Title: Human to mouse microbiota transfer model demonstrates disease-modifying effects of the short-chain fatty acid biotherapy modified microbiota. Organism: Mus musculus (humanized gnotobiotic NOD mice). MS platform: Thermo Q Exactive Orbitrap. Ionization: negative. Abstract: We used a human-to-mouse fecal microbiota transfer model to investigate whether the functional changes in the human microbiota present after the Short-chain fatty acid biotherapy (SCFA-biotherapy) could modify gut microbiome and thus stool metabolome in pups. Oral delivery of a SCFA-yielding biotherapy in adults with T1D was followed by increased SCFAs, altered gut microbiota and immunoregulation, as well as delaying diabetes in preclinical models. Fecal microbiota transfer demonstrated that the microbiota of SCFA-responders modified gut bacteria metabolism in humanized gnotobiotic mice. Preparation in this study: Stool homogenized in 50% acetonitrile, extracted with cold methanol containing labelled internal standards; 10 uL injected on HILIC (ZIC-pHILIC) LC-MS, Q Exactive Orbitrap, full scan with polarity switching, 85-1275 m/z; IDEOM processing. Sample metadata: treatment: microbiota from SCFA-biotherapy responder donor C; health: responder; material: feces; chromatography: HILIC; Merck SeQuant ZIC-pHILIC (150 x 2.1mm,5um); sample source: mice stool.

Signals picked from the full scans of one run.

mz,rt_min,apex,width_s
273.061,15.05,1.1e6,76
196.061,15.07,8.3e5,17
325.125,15.07,7.0e5,10
342.112,15.07,3.4e5,22
181.060,15.07,2.6e5,26
152.072,15.08,1.0e6,15
199.025,15.08,8.1e5,22
229.035,15.08,5.9e5,24
328.096,15.08,4.3e5,16
282.107,15.08,2.4e5,15
223.028,15.08,2.3e5,26
163.025,15.10,7.6e5,15
236.077,15.10,5.4e5,20
291.120,15.10,5.0e5,16
371.157,15.10,3.8e5,16
366.106,15.10,3.6e5,37
277.104,15.10,3.2e5,17
143.035,15.11,2.2e6,65
381.101,15.11,6.1e5,18
317.147,15.11,2.8e5,19
321.080,15.11,2.6e5,24
359.119,15.13,2.4e6,16
160.061,15.13,1.6e6,20
149.045,15.13,8.2e5,63
141.004,15.13,4.0e5,35
291.071,15.13,2.8e5,48
240.019,15.13,2.4e5,9
288.108,15.13,2.4e5,29
297.083,15.14,1.4e6,27
340.111,15.14,8.4e5,16
433.181,15.14,7.9e5,17
241.094,15.14,2.5e5,19
183.029,15.14,2.4e5,21
378.104,15.16,3.5e5,15
513.111,15.16,2.6e5,17
175.995,15.16,2.6e5,17
531.277,15.16,2.3e5,13
338.087,15.17,1.0e6,16
310.068,15.17,7.4e5,17
373.159,15.17,6.1e5,16
213.040,15.17,6.0e5,91
243.018,15.17,4.8e5,53
90.971,15.19,1.2e6,12
207.051,15.19,1.1e6,37
245.066,15.19,7.8e5,21
357.142,15.19,6.5e5,19
118.051,15.19,6.2e5,20
312.094,15.19,5.6e5,17
192.990,15.19,5.5e5,17
451.167,15.19,2.9e5,16
314.087,15.19,2.5e5,26
477.134,15.19,2.4e5,12
352.996,15.20,8.5e5,15
239.067,15.20,8.3e5,16
247.093,15.20,5.2e5,21
258.061,15.20,4.0e5,31
125.024,15.22,3.8e5,121
218.030,15.22,3.6e5,16
267.051,15.22,3.1e5,30
190.051,15.22,2.7e5,29
154.012,15.23,1.7e6,15
171.006,15.23,1.3e6,15
332.146,15.23,7.9e5,30
374.168,15.23,5.5e5,16
354.993,15.23,5.4e5,14
114.019,15.23,3.8e5,18
291.018,15.23,2.5e5,19
251.023,15.25,1.6e6,25
286.093,15.25,5.5e5,37
275.076,15.25,4.1e5,22
356.992,15.25,3.8e5,12
306.083,15.25,3.3e5,29
190.072,15.25,2.9e5,25
115.003,15.26,9.6e5,18
229.012,15.26,7.1e5,14
355.125,15.26,6.2e5,17
283.096,15.26,4.5e5,19
245.012,15.26,3.2e5,22
266.077,15.28,4.6e5,19
321.117,15.28,4.4e5,16
284.044,15.28,4.4e5,29
169.986,15.28,3.8e5,13
185.045,15.28,3.5e5,37
132.019,15.28,2.8e5,9
159.030,15.29,1.5e6,23
219.016,15.29,4.7e5,15
157.014,15.29,3.6e5,21
187.987,15.29,3.0e5,18
253.002,15.29,2.5e5,23
171.030,15.31,2.4e6,21
334.033,15.31,1.9e6,14
300.139,15.31,1.8e6,16
229.046,15.31,8.6e5,19
290.044,15.31,8.1e5,19
289.140,15.31,5.8e5,29
265.056,15.31,5.7e5,35
334.076,15.31,4.9e5,20
210.052,15.31,4.7e5,15
187.025,15.31,4.4e5,21
115.040,15.31,3.9e5,27
